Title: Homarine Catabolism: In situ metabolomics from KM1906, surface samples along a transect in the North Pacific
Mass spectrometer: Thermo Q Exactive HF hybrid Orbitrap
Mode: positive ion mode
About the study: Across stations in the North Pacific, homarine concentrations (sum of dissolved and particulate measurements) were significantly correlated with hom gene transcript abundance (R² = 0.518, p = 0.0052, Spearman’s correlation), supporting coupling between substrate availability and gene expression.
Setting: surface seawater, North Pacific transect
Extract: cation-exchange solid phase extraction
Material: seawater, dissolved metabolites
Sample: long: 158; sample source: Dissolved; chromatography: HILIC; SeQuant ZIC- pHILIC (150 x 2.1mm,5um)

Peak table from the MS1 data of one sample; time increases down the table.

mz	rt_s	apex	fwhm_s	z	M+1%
106.972	609	2.2e4	11	-	-
168.077	609	1.8e4	12	-	-
256.081	609	1.5e4	17	-	-
88.051	610	3.7e4	70	-	-
200.092	610	1.9e4	19	-	-
170.154	610	1.6e4	50	-	-
179.064	610	1.5e4	18	-	-
193.134	610	1.5e4	9	-	-
140.143	610	1.4e4	16	-	-
169.086	611	1.7e4	17	-	-
136.062	611	1.6e4	18	-	-
147.080	612	1.9e4	67	-	-
116.053	612	1.6e4	29	-	-
106.065	612	1.5e4	14	-	-
162.076	613	5.0e4	18	-	-
398.913	613	2.0e4	64	-	-
109.076	613	2.0e4	32	-	-
109.065	613	1.7e4	89	-	-
209.013	613	1.7e4	7	-	-
430.024	613	1.7e4	33	-	-
288.290	613	1.6e4	26	-	-
246.099	613	1.6e4	47	-	-
105.070	613	1.5e4	9	-	-
141.955	614	3.6e4	21	-	-
157.086	614	1.7e4	5	-	-
294.877	614	1.6e4	7	-	-
149.071	615	2.3e4	14	-	-
343.154	615	1.5e4	21	-	-
73.040	616	1.6e4	22	-	-
630.848	616	1.6e4	10	-	-
77.039	617	2.9e4	59	-	-
98.060	617	2.4e4	21	-	-
129.077	617	1.9e4	74	-	-
144.081	617	1.7e4	24	-	-
252.045	617	1.5e4	16	-	-
159.076	618	2.8e4	21	-	-
396.395	618	2.0e4	28	-	-
367.072	618	1.6e4	20	-	-
90.055	619	6.5e4	20	-	-
134.081	619	5.1e4	17	-	-
